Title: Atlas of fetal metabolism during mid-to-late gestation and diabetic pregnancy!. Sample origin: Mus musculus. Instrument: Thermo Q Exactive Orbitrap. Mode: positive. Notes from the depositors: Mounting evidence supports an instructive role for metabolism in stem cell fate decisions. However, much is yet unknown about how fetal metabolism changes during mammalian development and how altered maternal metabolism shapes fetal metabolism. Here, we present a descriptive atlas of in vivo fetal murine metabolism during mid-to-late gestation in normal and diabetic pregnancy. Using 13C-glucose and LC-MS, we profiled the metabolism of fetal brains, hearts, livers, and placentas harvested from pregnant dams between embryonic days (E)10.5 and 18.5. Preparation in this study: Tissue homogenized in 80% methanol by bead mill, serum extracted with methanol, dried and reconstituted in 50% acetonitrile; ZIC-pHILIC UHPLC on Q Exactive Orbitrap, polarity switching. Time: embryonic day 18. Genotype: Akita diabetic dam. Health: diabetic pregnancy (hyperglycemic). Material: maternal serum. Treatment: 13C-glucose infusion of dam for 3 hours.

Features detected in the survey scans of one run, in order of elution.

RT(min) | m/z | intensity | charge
4.14 | 178.085 | 3.2e4 | -
4.14 | 406.184 | 3.2e4 | -
4.14 | 141.060 | 2.9e4 | -
4.14 | 111.055 | 2.6e4 | -
4.14 | 184.058 | 2.3e4 | -
4.19 | 254.140 | 1.9e5 | 1
4.19 | 208.098 | 1.1e5 | -
4.19 | 137.027 | 9.9e4 | -
4.19 | 137.062 | 8.3e4 | -
4.19 | 252.053 | 8.1e4 | -
4.19 | 212.084 | 7.6e4 | -
4.19 | 210.114 | 6.2e4 | -
4.19 | 344.106 | 5.2e4 | -
4.19 | 237.113 | 4.9e4 | -
4.19 | 362.119 | 4.9e4 | -
4.19 | 211.108 | 4.1e4 | -
4.19 | 242.157 | 3.9e4 | -
4.19 | 148.060 | 3.8e4 | -
4.19 | 253.143 | 3.6e4 | -
4.19 | 382.199 | 3.2e4 | -
4.19 | 186.087 | 2.9e4 | -
4.19 | 115.123 | 2.6e4 | -
4.19 | 269.123 | 2.6e4 | -
4.19 | 147.112 | 2.2e4 | -
4.24 | 138.042 | 1.9e5 | -
4.24 | 137.004 | 9.7e4 | -
4.24 | 114.080 | 8.7e4 | -
4.24 | 137.040 | 7.9e4 | -
4.24 | 212.086 | 5.9e4 | -
4.24 | 146.106 | 5.9e4 | -
4.24 | 154.072 | 5.1e4 | -
4.24 | 194.048 | 4.8e4 | -
4.24 | 224.113 | 3.4e4 | -
4.29 | 343.188 | 3.2e5 | 1
4.29 | 312.110 | 2.1e5 | -
4.29 | 268.174 | 1.7e5 | -
4.29 | 144.122 | 1.2e5 | -
4.29 | 293.169 | 8.2e4 | -
4.29 | 271.139 | 7.6e4 | -
4.29 | 175.071 | 7.2e4 | -
4.29 | 317.096 | 7.2e4 | -
4.29 | 299.126 | 6.6e4 | -
4.29 | 148.096 | 6.1e4 | -
4.29 | 478.144 | 5.9e4 | -
4.29 | 368.207 | 5.8e4 | -
4.29 | 412.233 | 5.0e4 | -
4.29 | 297.179 | 5.0e4 | -
4.29 | 233.112 | 4.1e4 | -
4.29 | 269.073 | 3.6e4 | -
4.29 | 88.054 | 3.6e4 | -
4.29 | 129.102 | 3.5e4 | -
4.29 | 175.107 | 3.3e4 | -
4.29 | 294.099 | 3.0e4 | -
4.29 | 158.096 | 2.7e4 | -
4.29 | 350.143 | 2.5e4 | -
4.29 | 206.066 | 2.0e4 | -
4.34 | 240.108 | 3.4e5 | -
4.34 | 204.156 | 3.4e5 | -
4.34 | 221.091 | 2.2e5 | 1
4.34 | 133.099 | 2.1e5 | -
4.34 | 370.232 | 1.9e5 | 1
4.34 | 144.120 | 1.6e5 | -
4.34 | 232.128 | 1.5e5 | -
4.34 | 118.050 | 1.2e5 | -
4.34 | 197.113 | 1.1e5 | -
4.34 | 204.087 | 1.0e5 | -
4.34 | 144.095 | 9.7e4 | -
4.34 | 307.150 | 9.0e4 | -
4.34 | 144.096 | 8.8e4 | -
4.34 | 137.087 | 8.6e4 | -
4.34 | 193.094 | 8.0e4 | -
4.34 | 215.102 | 7.0e4 | -
4.34 | 219.169 | 6.1e4 | -
4.34 | 144.080 | 5.9e4 | -
4.34 | 269.136 | 5.7e4 | -
4.34 | 372.200 | 4.5e4 | -
4.34 | 210.078 | 4.5e4 | -
4.34 | 203.081 | 4.4e4 | -
4.34 | 144.078 | 4.0e4 | -
4.34 | 344.155 | 3.8e4 | -
4.34 | 312.146 | 3.5e4 | -
4.34 | 398.220 | 3.0e4 | -
4.34 | 476.204 | 2.8e4 | -
4.34 | 325.142 | 2.7e4 | -
4.34 | 86.105 | 2.6e4 | -
4.39 | 132.107 | 3.8e5 | -
4.39 | 204.042 | 2.5e5 | 1
4.39 | 273.083 | 1.5e5 | -
4.39 | 267.133 | 1.4e5 | -
4.39 | 413.372 | 1.2e5 | 1
4.39 | 192.065 | 8.2e4 | -
4.39 | 145.099 | 6.0e4 | -
4.39 | 204.097 | 5.0e4 | -
4.39 | 420.178 | 3.5e4 | -
4.39 | 176.065 | 3.1e4 | -
4.39 | 140.070 | 3.0e4 | -
4.39 | 439.183 | 2.5e4 | -
4.45 | 250.104 | 3.3e5 | 1
4.45 | 175.001 | 2.9e5 | -
4.45 | 295.065 | 2.9e5 | 1
4.45 | 364.135 | 2.7e5 | 1
4.45 | 341.155 | 2.4e5 | -
4.45 | 342.310 | 1.8e5 | 1
4.45 | 345.129 | 1.7e5 | -
4.45 | 144.083 | 1.5e5 | -
4.45 | 205.120 | 1.5e5 | -
4.45 | 85.028 | 1.2e5 | -
4.45 | 144.057 | 1.2e5 | -
4.45 | 200.175 | 1.1e5 | -
4.45 | 144.149 | 8.9e4 | -
4.45 | 455.186 | 8.4e4 | -
4.45 | 132.079 | 8.0e4 | -
4.45 | 168.076 | 7.6e4 | -
4.45 | 144.106 | 7.4e4 | -
4.45 | 311.039 | 4.5e4 | -
4.45 | 205.204 | 3.3e4 | -
4.45 | 136.075 | 3.2e4 | -
4.50 | 119.089 | 2.6e5 | -
4.50 | 102.066 | 1.9e5 | -
4.50 | 132.081 | 1.5e5 | -
4.50 | 144.055 | 1.2e5 | -
4.50 | 117.139 | 1.1e5 | -
4.50 | 145.049 | 5.2e4 | -
4.50 | 152.070 | 5.2e4 | -
4.50 | 144.089 | 4.1e4 | -
4.50 | 360.067 | 3.3e4 | -
4.50 | 268.091 | 3.1e4 | -
4.50 | 176.999 | 2.9e4 | -
4.55 | 204.198 | 3.3e5 | -
4.55 | 122.069 | 2.2e5 | -
4.55 | 121.057 | 1.7e5 | -
4.55 | 204.109 | 1.7e5 | -
4.55 | 231.073 | 1.1e5 | -
4.55 | 132.124 | 8.7e4 | -
4.55 | 204.107 | 7.9e4 | -
4.55 | 241.079 | 6.0e4 | -
4.55 | 201.195 | 3.7e4 | -
4.55 | 370.114 | 3.0e4 | -
4.55 | 144.114 | 3.0e4 | -
4.55 | 445.163 | 2.8e4 | -
4.55 | 171.116 | 2.1e4 | -
4.60 | 132.097 | 3.7e5 | -
4.60 | 132.122 | 1.7e5 | -
4.60 | 127.123 | 1.4e5 | -
4.60 | 121.106 | 1.3e5 | -
4.60 | 204.141 | 1.2e5 | -
4.60 | 204.161 | 1.1e5 | -
4.60 | 134.108 | 1.1e5 | -
4.60 | 413.139 | 5.5e4 | -
4.60 | 121.090 | 4.7e4 | -
4.60 | 162.054 | 3.6e4 | -
4.60 | 469.179 | 3.0e4 | -
4.60 | 100.111 | 2.7e4 | -
4.60 | 110.071 | 2.5e4 | -
4.60 | 162.112 | 2.1e4 | -
4.65 | 132.120 | 3.2e5 | -
4.65 | 119.083 | 3.2e5 | -
4.65 | 231.144 | 2.6e5 | -
4.65 | 132.108 | 1.6e5 | -
4.65 | 204.102 | 1.3e5 | -
4.65 | 204.135 | 1.3e5 | -
4.65 | 219.097 | 1.2e5 | 1
4.65 | 204.081 | 8.5e4 | -
4.65 | 186.112 | 8.4e4 | -
4.65 | 345.175 | 6.4e4 | -
4.65 | 86.088 | 2.9e4 | -
4.65 | 335.095 | 2.2e4 | -
4.71 | 132.106 | 3.2e5 | -
4.71 | 118.080 | 2.5e5 | -
4.71 | 204.130 | 2.2e5 | -
4.71 | 132.095 | 1.6e5 | -
4.71 | 121.036 | 1.6e5 | -
4.71 | 132.112 | 1.4e5 | -
4.71 | 132.091 | 1.4e5 | -
4.71 | 321.200 | 1.3e5 | -
4.71 | 205.120 | 1.1e5 | -
4.71 | 193.154 | 1.0e5 | -
4.71 | 121.076 | 8.9e4 | -
4.71 | 176.139 | 7.7e4 | -
4.71 | 288.190 | 5.5e4 | -
4.71 | 350.190 | 3.9e4 | -
4.71 | 205.156 | 3.4e4 | -
4.71 | 86.076 | 2.9e4 | -
4.71 | 318.190 | 2.9e4 | -
4.71 | 236.072 | 2.7e4 | -
4.71 | 179.004 | 2.6e4 | -
4.76 | 118.078 | 3.6e5 | -
4.76 | 132.143 | 3.5e5 | -
4.76 | 118.095 | 3.4e5 | -
4.76 | 204.201 | 2.7e5 | -
4.76 | 118.093 | 2.6e5 | -
4.76 | 204.145 | 1.1e5 | -
4.76 | 132.110 | 1.1e5 | -
4.76 | 150.008 | 1.1e5 | -
4.76 | 747.268 | 9.0e4 | 1
4.76 | 313.113 | 7.1e4 | -
4.76 | 347.106 | 5.3e4 | -
4.76 | 164.091 | 5.0e4 | -
4.76 | 283.148 | 4.1e4 | -
4.76 | 222.107 | 3.6e4 | -
4.76 | 74.060 | 3.4e4 | -
4.76 | 314.116 | 3.4e4 | -
4.76 | 121.063 | 3.4e4 | -
4.76 | 266.123 | 3.3e4 | -
4.76 | 248.105 | 2.9e4 | -
4.81 | 130.050 | 1.4e5 | -
4.81 | 286.158 | 1.1e5 | -
4.81 | 262.127 | 9.5e4 | -
4.81 | 291.069 | 9.4e4 | -
4.81 | 227.042 | 7.2e4 | -
4.81 | 334.092 | 7.1e4 | -
4.81 | 514.310 | 6.7e4 | -
4.81 | 135.027 | 4.4e4 | -
4.81 | 209.068 | 3.6e4 | -
4.81 | 333.113 | 3.3e4 | -
4.81 | 418.137 | 3.3e4 | -
4.81 | 131.053 | 2.9e4 | -
4.81 | 179.063 | 2.9e4 | -
4.86 | 118.092 | 3.2e5 | -
4.86 | 204.152 | 3.0e5 | -
4.86 | 269.087 | 2.4e5 | -
4.86 | 104.053 | 1.8e5 | -
4.86 | 150.077 | 1.6e5 | -
4.86 | 184.063 | 1.2e5 | -
4.86 | 118.106 | 1.1e5 | -
4.86 | 134.035 | 8.5e4 | -
4.86 | 150.064 | 7.9e4 | -
4.86 | 119.103 | 7.5e4 | -
4.86 | 307.042 | 5.0e4 | -
4.86 | 151.064 | 4.1e4 | -
4.86 | 102.055 | 4.0e4 | -
4.91 | 118.104 | 3.8e5 | -
4.91 | 132.062 | 2.7e5 | -
4.91 | 338.136 | 1.9e5 | 1
4.91 | 118.066 | 1.6e5 | -
4.91 | 119.092 | 1.4e5 | -
4.91 | 361.144 | 1.2e5 | -
4.91 | 121.037 | 7.8e4 | -
4.91 | 205.085 | 7.1e4 | -
4.91 | 176.128 | 6.1e4 | -
4.91 | 400.181 | 5.8e4 | -
4.91 | 174.123 | 4.9e4 | -
4.91 | 336.191 | 4.6e4 | -
4.91 | 316.174 | 3.3e4 | -
4.91 | 248.189 | 2.8e4 | -
4.97 | 118.103 | 3.2e5 | -
4.97 | 118.069 | 3.2e5 | -
4.97 | 243.052 | 2.9e5 | -
4.97 | 150.037 | 1.4e5 | -
4.97 | 151.057 | 9.6e4 | -
4.97 | 431.167 | 9.1e4 | -
4.97 | 192.096 | 8.5e4 | -
4.97 | 249.060 | 5.4e4 | -
4.97 | 150.032 | 4.2e4 | -
4.97 | 388.188 | 4.0e4 | -
4.97 | 155.044 | 3.3e4 | -
4.97 | 765.224 | 3.0e4 | -
5.02 | 393.175 | 3.3e5 | 1
5.02 | 473.176 | 1.8e5 | 1
5.02 | 118.097 | 1.8e5 | -
5.02 | 170.059 | 9.1e4 | -
5.02 | 375.201 | 7.2e4 | -
5.02 | 206.094 | 7.0e4 | -
5.02 | 204.197 | 6.7e4 | -
5.02 | 354.147 | 5.3e4 | -
5.02 | 308.159 | 5.1e4 | -
5.02 | 245.160 | 5.0e4 | -
5.02 | 151.055 | 4.9e4 | -
5.02 | 240.095 | 4.4e4 | -
5.02 | 367.148 | 4.4e4 | -
5.02 | 188.097 | 4.0e4 | -
5.02 | 188.061 | 4.0e4 | -
5.02 | 189.113 | 2.8e4 | -
5.02 | 106.086 | 2.8e4 | -
5.02 | 165.113 | 2.7e4 | -
5.02 | 285.082 | 2.2e4 | -
5.02 | 297.143 | 2.1e4 | -
5.07 | 144.080 | 2.6e5 | -
5.07 | 159.091 | 1.6e5 | -
5.07 | 134.158 | 5.6e4 | -
5.07 | 143.072 | 5.3e4 | -
5.07 | 351.165 | 4.7e4 | -
5.07 | 349.207 | 4.3e4 | -
5.07 | 130.064 | 4.0e4 | -
5.07 | 231.169 | 4.0e4 | -
5.07 | 388.152 | 3.7e4 | -
5.07 | 228.195 | 3.0e4 | -
5.07 | 74.024 | 2.6e4 | -
5.07 | 432.236 | 2.5e4 | -
5.12 | 173.128 | 1.6e5 | -
5.12 | 150.010 | 1.5e5 | -
5.12 | 205.019 | 1.3e5 | -
5.12 | 205.086 | 9.9e4 | -
5.12 | 172.060 | 9.3e4 | -
5.12 | 150.108 | 7.5e4 | -
5.12 | 134.133 | 6.4e4 | -
5.12 | 443.227 | 5.7e4 | -
5.12 | 138.011 | 5.3e4 | -
5.12 | 188.002 | 5.2e4 | -
5.12 | 422.202 | 5.1e4 | -
5.12 | 336.175 | 4.7e4 | -
5.12 | 138.072 | 3.8e4 | -
5.12 | 212.179 | 3.4e4 | -
5.12 | 188.139 | 3.3e4 | -
5.12 | 200.122 | 3.1e4 | -
5.12 | 820.261 | 2.5e4 | -
5.17 | 218.113 | 2.2e5 | 1
5.17 | 132.086 | 1.6e5 | -
5.17 | 150.038 | 1.3e5 | -
5.17 | 150.079 | 8.7e4 | -
5.17 | 426.185 | 6.4e4 | -
5.17 | 301.149 | 5.9e4 | -
5.17 | 278.170 | 5.9e4 | -
5.17 | 199.063 | 5.4e4 | -
5.17 | 136.042 | 4.4e4 | -
5.17 | 212.083 | 4.2e4 | -
5.17 | 587.090 | 2.8e4 | -
5.17 | 161.091 | 2.7e4 | -
5.17 | 281.266 | 2.7e4 | -
5.17 | 90.092 | 2.3e4 | -
5.17 | 180.159 | 2.1e4 | -
5.22 | 213.122 | 1.7e5 | 1
5.22 | 129.066 | 1.5e5 | -
5.22 | 184.071 | 1.5e5 | -
5.22 | 483.117 | 9.5e4 | -
5.22 | 114.055 | 9.1e4 | -
5.22 | 159.076 | 8.9e4 | -
5.22 | 201.086 | 8.7e4 | -
5.22 | 205.081 | 7.6e4 | -
5.22 | 410.122 | 7.6e4 | -
5.22 | 134.100 | 7.1e4 | -
5.22 | 353.190 | 7.0e4 | -
5.22 | 212.103 | 6.6e4 | -
5.22 | 436.118 | 5.7e4 | -
5.22 | 138.037 | 5.4e4 | -
5.22 | 509.114 | 5.3e4 | -
5.22 | 428.079 | 4.1e4 | -
5.22 | 838.198 | 3.7e4 | -
5.22 | 182.048 | 3.5e4 | -
5.22 | 310.148 | 3.2e4 | -
5.22 | 786.596 | 2.7e4 | -
5.22 | 342.201 | 2.4e4 | -
5.22 | 654.329 | 2.4e4 | -
5.22 | 344.192 | 2.3e4 | -
5.27 | 261.143 | 3.8e5 | 1
5.27 | 261.083 | 2.5e5 | -
5.27 | 157.060 | 2.1e5 | -
5.27 | 295.128 | 1.6e5 | 1
5.27 | 148.060 | 1.5e5 | -
5.27 | 371.156 | 1.3e5 | -
5.27 | 315.157 | 1.2e5 | -
5.27 | 613.170 | 9.8e4 | 1
5.27 | 132.065 | 8.2e4 | -
5.27 | 201.021 | 8.2e4 | -
5.27 | 201.126 | 7.2e4 | -
5.27 | 455.178 | 6.5e4 | -
5.27 | 224.037 | 6.4e4 | -
5.27 | 501.054 | 5.7e4 | -
5.27 | 435.123 | 5.4e4 | -
5.27 | 201.060 | 5.3e4 | -
5.27 | 301.010 | 4.3e4 | -
5.27 | 540.175 | 4.1e4 | -
5.27 | 232.094 | 3.3e4 | -
5.27 | 201.044 | 3.0e4 | -
5.27 | 146.980 | 2.9e4 | -
5.27 | 461.033 | 2.9e4 | -
5.27 | 82.989 | 2.8e4 | -
5.27 | 810.597 | 2.8e4 | -
5.27 | 325.159 | 2.7e4 | -
5.27 | 371.013 | 2.6e4 | -
5.27 | 257.112 | 2.2e4 | -
5.32 | 444.136 | 3.4e5 | 1
5.32 | 431.063 | 1.2e5 | -
5.32 | 279.028 | 1.0e5 | -
5.32 | 623.121 | 1.0e5 | -
5.32 | 119.070 | 6.5e4 | -
5.32 | 461.187 | 5.9e4 | -
5.32 | 409.081 | 5.7e4 | -
5.32 | 509.040 | 4.6e4 | -
5.32 | 487.176 | 3.9e4 | -
5.32 | 232.117 | 3.5e4 | -
5.32 | 412.138 | 3.5e4 | -
5.32 | 450.094 | 2.6e4 | -
5.32 | 329.004 | 2.4e4 | -
5.37 | 348.140 | 2.3e5 | -
5.37 | 239.007 | 1.7e5 | -
5.37 | 306.165 | 1.5e5 | -
5.37 | 645.103 | 1.5e5 | 1
5.37 | 676.206 | 1.4e5 | 1
5.37 | 194.048 | 1.0e5 | -
5.37 | 816.218 | 9.7e4 | 1
5.37 | 147.112 | 8.7e4 | -
5.37 | 212.130 | 7.9e4 | -
5.37 | 304.174 | 7.6e4 | -
5.37 | 200.976 | 7.2e4 | -
5.37 | 631.107 | 7.1e4 | -
5.37 | 254.123 | 7.1e4 | -
5.37 | 166.107 | 6.8e4 | -
5.37 | 170.032 | 6.6e4 | -
5.37 | 439.051 | 6.4e4 | -
